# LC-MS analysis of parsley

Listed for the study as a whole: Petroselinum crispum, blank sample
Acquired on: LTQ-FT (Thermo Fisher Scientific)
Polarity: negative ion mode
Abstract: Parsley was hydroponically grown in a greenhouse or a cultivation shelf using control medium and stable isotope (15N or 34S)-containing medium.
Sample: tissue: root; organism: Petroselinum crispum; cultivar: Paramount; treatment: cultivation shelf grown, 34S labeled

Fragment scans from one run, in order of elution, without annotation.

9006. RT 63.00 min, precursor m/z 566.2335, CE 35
mz,intensity
254.136,7
255.181,8
272.113,13
273.094,5
308.151,100
309.192,67
505.324,8
523.418,11
549.320,9

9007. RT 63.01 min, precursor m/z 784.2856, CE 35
mz,intensity
254.094,18
419.216,23
420.275,14
444.349,20
453.417,16
470.185,16
488.177,60
489.309,43
506.235,100
507.303,61
687.376,17
705.358,15
731.440,36
740.402,18
741.395,57
749.482,34
766.418,48
767.309,71

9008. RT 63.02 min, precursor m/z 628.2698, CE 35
mz,intensity
254.147,13
272.109,28
355.290,100
596.348,13
609.826,6
610.453,12

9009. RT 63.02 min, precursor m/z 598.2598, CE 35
mz,intensity
179.013,6
254.041,29
272.098,66
323.282,7
324.160,6
325.201,11
437.347,13
548.394,9
566.234,100
579.112,7
580.385,11

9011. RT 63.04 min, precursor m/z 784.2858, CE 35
mz,intensity
254.172,19
419.193,14
426.288,14
444.162,19
470.223,16
488.247,68
489.181,23
506.183,100
507.212,31
619.364,15
730.272,15
731.361,22
740.368,43
741.440,32
748.346,19
749.428,31
766.321,56
767.234,51

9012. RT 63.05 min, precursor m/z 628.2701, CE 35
mz,intensity
254.115,13
272.145,35
355.208,100
596.345,17
610.190,16

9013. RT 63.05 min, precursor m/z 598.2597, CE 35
mz,intensity
254.205,20
272.228,58
323.283,5
324.277,9
325.266,12
437.315,5
469.169,4
548.211,17
566.329,100
579.187,5
580.262,14

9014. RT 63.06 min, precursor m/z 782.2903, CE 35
mz,intensity
254.165,27
408.301,14
419.255,19
426.324,17
442.238,16
452.150,15
470.199,17
486.244,41
488.202,41
504.212,61
506.209,67
619.255,16
653.200,19
728.332,20
738.465,59
746.265,27
748.345,28
764.322,100

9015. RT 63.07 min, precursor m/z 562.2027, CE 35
mz,intensity
269.195,22
306.140,5
363.373,4
374.367,4
381.233,4
392.187,8
431.352,7
482.309,26
500.257,6
518.286,54
526.361,8
544.220,100

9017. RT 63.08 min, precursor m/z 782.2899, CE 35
mz,intensity
254.194,25
408.277,19
417.265,18
444.205,24
452.253,21
470.329,19
486.259,56
488.291,54
504.127,62
506.218,96
617.280,19
653.328,35
728.408,21
730.440,20
738.421,55
746.378,39
748.500,23
764.341,100

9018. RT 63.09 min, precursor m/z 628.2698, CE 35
mz,intensity
254.163,11
272.114,26
355.220,100
596.278,9
610.147,13

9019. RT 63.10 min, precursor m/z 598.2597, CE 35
mz,intensity
178.998,6
210.085,6
254.190,24
272.073,52
325.265,9
437.283,4
548.317,14
566.312,100
580.264,17

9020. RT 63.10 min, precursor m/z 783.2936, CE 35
mz,intensity
254.131,31
323.281,14
419.246,17
452.289,23
470.294,24
486.247,52
488.188,59
504.245,73
506.303,100
507.359,15
653.333,15
730.316,17
738.369,63
739.480,35
746.321,26
748.425,26
764.332,97
765.477,79

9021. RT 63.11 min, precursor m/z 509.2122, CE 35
mz,intensity
152.964,5
233.039,6
251.021,100
281.295,46
293.169,6
386.281,5
465.386,6

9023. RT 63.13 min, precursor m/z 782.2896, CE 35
mz,intensity
254.173,20
408.129,22
426.336,20
434.252,19
442.297,24
452.030,22
470.257,52
486.289,82
488.255,47
504.245,100
506.261,70
617.440,23
728.392,22
730.540,21
738.292,88
746.444,36
748.420,27
764.344,86

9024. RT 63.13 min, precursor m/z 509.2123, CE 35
mz,intensity
153.046,7
233.180,5
251.023,100
281.330,36
293.210,13
386.170,6
455.339,4
465.149,4
491.271,5

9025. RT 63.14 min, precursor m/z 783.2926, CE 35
mz,intensity
254.037,41
323.191,22
419.229,26
442.259,21
452.122,23
470.163,28
486.222,67
488.285,59
504.157,88
506.196,86
653.321,22
728.249,22
738.362,72
739.408,38
746.389,22
748.378,34
764.364,100
765.485,73

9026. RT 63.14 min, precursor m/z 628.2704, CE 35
mz,intensity
254.136,13
272.155,36
273.133,8
355.246,100
356.258,32
596.219,6
597.373,4
610.314,11
611.145,15

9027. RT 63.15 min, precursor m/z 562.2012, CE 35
mz,intensity
268.959,58
269.971,6
272.099,5
371.091,6
374.360,4
392.160,15
407.269,10
431.206,8
438.374,5
443.110,5
464.192,5
482.397,41
499.519,4
500.368,6
518.252,52
526.334,10
544.170,100

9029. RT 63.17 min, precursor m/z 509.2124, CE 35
mz,intensity
152.977,6
214.973,5
251.123,100
275.238,5
281.324,21
293.219,7
465.319,7

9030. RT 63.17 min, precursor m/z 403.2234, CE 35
mz,intensity
120.014,33
167.101,17
191.146,22
205.163,59
207.147,38
231.076,38
247.258,17
249.108,22
256.216,56
257.213,24
273.301,37
324.152,27
341.154,23
342.238,19
357.198,25
359.283,100
367.293,15
385.250,61

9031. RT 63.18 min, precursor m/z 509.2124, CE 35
mz,intensity
233.085,13
234.163,5
251.118,100
252.143,40
280.207,4
281.277,75
282.290,15
335.293,6
387.423,5
410.190,11
444.359,7
463.799,31
465.895,10
474.292,6
478.907,9
492.071,10
500.956,17

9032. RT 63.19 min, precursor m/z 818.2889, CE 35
mz,intensity
375.176,9
383.135,9
408.177,7
444.297,5
452.176,10
470.361,7
471.341,5
488.281,15
506.235,55
522.187,10
524.149,6
540.216,100
542.336,30
666.237,7
688.059,5
782.349,6
799.669,18
800.307,52

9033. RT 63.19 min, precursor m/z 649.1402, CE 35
mz,intensity
308.205,7
415.989,6
437.334,9
453.099,10
461.699,6
479.292,6
513.068,6
530.419,7
533.006,6
556.591,6
558.797,6
578.449,15
589.213,9
602.777,31
605.317,100
613.494,6
631.173,14
632.419,10

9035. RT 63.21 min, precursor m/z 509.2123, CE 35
mz,intensity
153.046,8
251.107,100
252.074,50
281.330,39
293.331,7
430.242,4
447.110,5
464.492,6
465.869,10
472.085,4
474.247,9
488.329,6
491.498,7

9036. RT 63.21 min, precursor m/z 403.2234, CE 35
mz,intensity
119.994,59
162.068,42
167.098,19
191.084,25
205.179,100
207.148,56
231.199,45
247.254,27
249.021,35
256.161,53
257.216,24
273.150,57
274.262,31
317.364,28
324.316,31
341.215,39
359.314,100
385.403,69

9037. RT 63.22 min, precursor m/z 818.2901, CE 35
mz,intensity
341.245,5
419.278,5
452.232,7
470.293,17
488.298,16
506.362,31
522.398,9
540.232,100
542.241,15
666.152,10
782.561,5
799.246,7
800.257,46

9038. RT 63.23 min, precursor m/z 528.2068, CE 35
mz,intensity
167.895,8
196.003,93
214.057,16
233.280,4
346.353,7
381.416,7
474.217,5
483.586,7
485.452,5
492.301,14
494.713,10
510.150,100

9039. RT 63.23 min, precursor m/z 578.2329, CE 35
mz,intensity
254.103,60
256.303,17
272.241,58
290.141,25
306.190,25
323.266,20
369.408,20
428.156,24
449.091,26
462.383,22
472.207,22
498.293,58
510.189,28
516.378,74
534.102,46
542.299,35
560.279,100
561.793,22

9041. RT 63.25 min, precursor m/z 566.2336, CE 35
mz,intensity
179.156,6
254.065,21
272.094,42
290.031,6
308.109,100
437.214,5
522.201,5
548.316,13

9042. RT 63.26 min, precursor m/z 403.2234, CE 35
mz,intensity
119.987,55
162.107,33
167.081,23
191.217,29
205.098,87
207.134,46
231.098,44
249.070,25
256.173,49
257.195,17
273.156,47
274.196,27
276.321,21
324.334,27
341.316,34
359.407,100
367.209,17
385.255,62

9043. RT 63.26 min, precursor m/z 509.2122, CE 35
mz,intensity
215.150,8
233.141,6
234.221,5
251.033,100
252.034,38
293.168,4
294.286,10
333.201,6
381.202,5
413.228,6
418.226,5
442.050,7
449.090,5
461.361,4
493.569,4

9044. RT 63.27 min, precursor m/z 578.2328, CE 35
mz,intensity
179.058,15
210.229,14
254.161,95
272.316,51
373.151,15
374.340,18
380.347,13
432.120,18
449.237,15
462.067,20
498.323,83
515.265,36
516.350,26
518.451,15
524.306,19
534.262,42
542.297,75
560.328,100

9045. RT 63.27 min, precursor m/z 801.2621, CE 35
mz,intensity
254.015,11
377.258,8
384.223,7
409.210,8
445.342,10
453.258,8
471.153,9
489.234,49
506.178,16
507.140,100
525.171,9
540.626,9
543.149,21
670.938,9
764.469,7
765.531,14
782.229,16
783.332,44

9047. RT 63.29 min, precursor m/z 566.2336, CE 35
mz,intensity
179.000,5
254.137,38
272.099,49
293.205,7
308.119,100
437.222,7
522.461,5
548.161,20

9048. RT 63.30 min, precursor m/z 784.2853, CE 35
mz,intensity
420.252,23
488.247,54
489.297,40
490.357,29
506.208,63
507.286,100
508.258,34
542.355,55
620.286,27
656.297,20
731.347,21
732.343,24
741.469,39
742.509,34
749.277,35
750.475,22
767.254,72
768.313,63

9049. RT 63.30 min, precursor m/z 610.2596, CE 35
mz,intensity
298.218,8
334.093,7
352.146,100

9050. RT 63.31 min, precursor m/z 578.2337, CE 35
mz,intensity
245.273,12
254.069,73
272.153,68
287.190,20
290.250,17
369.225,19
400.404,13
413.321,30
449.167,34
452.300,21
480.377,15
498.194,22
516.242,100
518.248,50
524.334,20
534.428,38
542.222,60
560.126,73

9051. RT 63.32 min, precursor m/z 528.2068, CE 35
mz,intensity
195.992,100
214.073,21
399.452,5
492.341,5
510.264,79

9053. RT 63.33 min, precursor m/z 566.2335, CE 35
mz,intensity
179.026,9
210.112,6
254.109,31
272.176,47
290.042,7
293.130,7
308.156,100
437.372,6
468.368,4
469.969,6
548.257,16

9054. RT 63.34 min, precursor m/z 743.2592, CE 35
mz,intensity
233.015,7
293.128,14
325.193,13
329.130,8
351.180,5
361.153,18
369.208,14
387.100,9
405.132,62
431.144,7
449.214,100
491.169,6
614.289,6
689.262,4
699.225,12
707.209,6
725.319,51

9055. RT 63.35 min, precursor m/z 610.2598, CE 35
mz,intensity
298.228,11
316.267,9
334.149,7
352.148,100

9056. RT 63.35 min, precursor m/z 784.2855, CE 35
mz,intensity
254.085,26
444.262,18
454.142,21
456.345,23
470.332,23
488.220,63
489.233,55
506.182,100
507.309,87
508.304,29
542.229,90
731.436,26
741.309,72
742.492,32
749.200,30
750.134,40
767.296,69
768.433,96

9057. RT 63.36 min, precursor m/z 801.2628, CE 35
mz,intensity
409.122,7
435.252,6
445.232,24
453.290,12
470.167,6
471.348,13
489.267,52
506.167,12
507.280,100
525.200,10
543.256,14
635.428,8
671.459,6
747.216,7
764.612,9
765.358,18
782.206,10
783.316,38

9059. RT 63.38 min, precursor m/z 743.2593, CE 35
mz,intensity
233.082,13
293.240,8
325.147,9
329.267,10
351.250,6
361.030,15
362.138,5
369.163,12
387.205,19
405.273,52
430.998,5
448.655,5
449.286,100
491.036,5
614.202,6
699.428,10
707.370,6
725.342,58

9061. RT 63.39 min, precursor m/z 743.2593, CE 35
mz,intensity
233.015,10
293.051,15
329.283,14
330.217,10
361.269,14
362.282,18
369.085,9
370.367,9
405.197,50
406.271,46
449.190,100
450.260,81
689.811,7
690.415,8
700.486,19
708.280,8
725.187,6
726.344,97

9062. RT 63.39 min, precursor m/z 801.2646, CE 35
mz,intensity
377.207,7
420.102,8
427.368,5
445.268,21
463.218,4
471.186,7
489.138,52
506.388,17
507.236,100
543.143,17
611.707,4
635.455,4
671.717,4
747.134,8
764.460,7
765.326,22
782.226,7
783.210,38

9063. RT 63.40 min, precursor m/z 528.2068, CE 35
mz,intensity
196.042,100
214.028,18
484.094,5
492.179,6
510.281,75

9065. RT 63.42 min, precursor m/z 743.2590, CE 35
mz,intensity
233.039,10
240.117,4
293.281,7
325.178,7
329.267,7
351.195,6
361.198,14
362.181,4
369.219,9
387.131,10
405.165,52
413.258,4
431.238,13
449.236,100
699.410,10
707.305,7
725.239,58

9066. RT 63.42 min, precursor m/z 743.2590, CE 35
mz,intensity
233.049,12
293.158,9
329.237,15
330.215,9
361.280,23
362.226,10
369.292,10
405.253,58
406.224,37
431.204,13
432.202,10
449.164,100
450.250,59
527.263,11
699.262,12
700.255,11
725.121,28
726.276,66

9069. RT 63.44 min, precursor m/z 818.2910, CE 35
mz,intensity
254.077,5
323.285,5
383.203,4
426.299,7
444.183,4
452.395,4
470.320,10
488.115,16
506.306,37
522.168,14
540.154,100
542.200,17
666.348,11
771.189,5
782.634,4
800.208,50

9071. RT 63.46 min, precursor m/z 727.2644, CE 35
mz,intensity
325.232,6
361.172,10
369.222,11
387.237,14
405.184,100
449.297,16
682.505,4
683.257,15
709.353,10

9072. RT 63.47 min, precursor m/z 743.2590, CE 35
mz,intensity
233.094,11
293.186,7
329.246,10
330.334,7
361.209,11
362.172,10
387.178,9
405.223,50
406.263,38
449.164,100
450.234,70
492.157,9
615.261,10
699.323,15
700.385,26
708.262,10
725.527,12
726.281,76

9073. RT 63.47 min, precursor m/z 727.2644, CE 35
mz,intensity
233.109,4
325.233,5
351.235,7
361.146,12
369.218,11
387.125,16
405.230,100
406.294,17
431.218,7
449.189,27
683.302,19
709.179,15
710.243,4

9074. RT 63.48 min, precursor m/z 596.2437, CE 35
mz,intensity
179.069,6
254.136,21
272.159,62
284.000,5
323.215,100
420.344,10
452.168,5
516.414,5
534.165,5
535.383,5
552.454,5
560.337,4
578.142,22

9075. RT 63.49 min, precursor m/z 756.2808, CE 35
mz,intensity
308.120,10
562.339,15
638.333,100

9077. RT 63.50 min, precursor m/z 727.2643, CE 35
mz,intensity
240.201,4
325.214,5
351.232,9
361.095,13
369.229,13
387.226,13
405.260,100
431.144,6
449.154,24
683.371,22
709.343,12

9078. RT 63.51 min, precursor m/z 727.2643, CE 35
mz,intensity
351.151,6
361.182,10
369.216,10
387.194,14
405.187,100
406.225,18
431.240,5
449.192,26
450.266,5
683.250,20
709.196,14
710.319,5

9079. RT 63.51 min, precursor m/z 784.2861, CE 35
mz,intensity
254.167,22
323.192,17
383.371,14
419.263,34
426.167,22
444.263,27
452.266,19
470.293,24
488.248,65
506.225,100
619.367,19
655.413,16
686.264,17
704.486,18
730.235,27
740.410,51
748.324,36
766.260,99

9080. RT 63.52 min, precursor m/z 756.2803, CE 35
mz,intensity
308.133,11
562.319,11
606.208,5
638.262,100
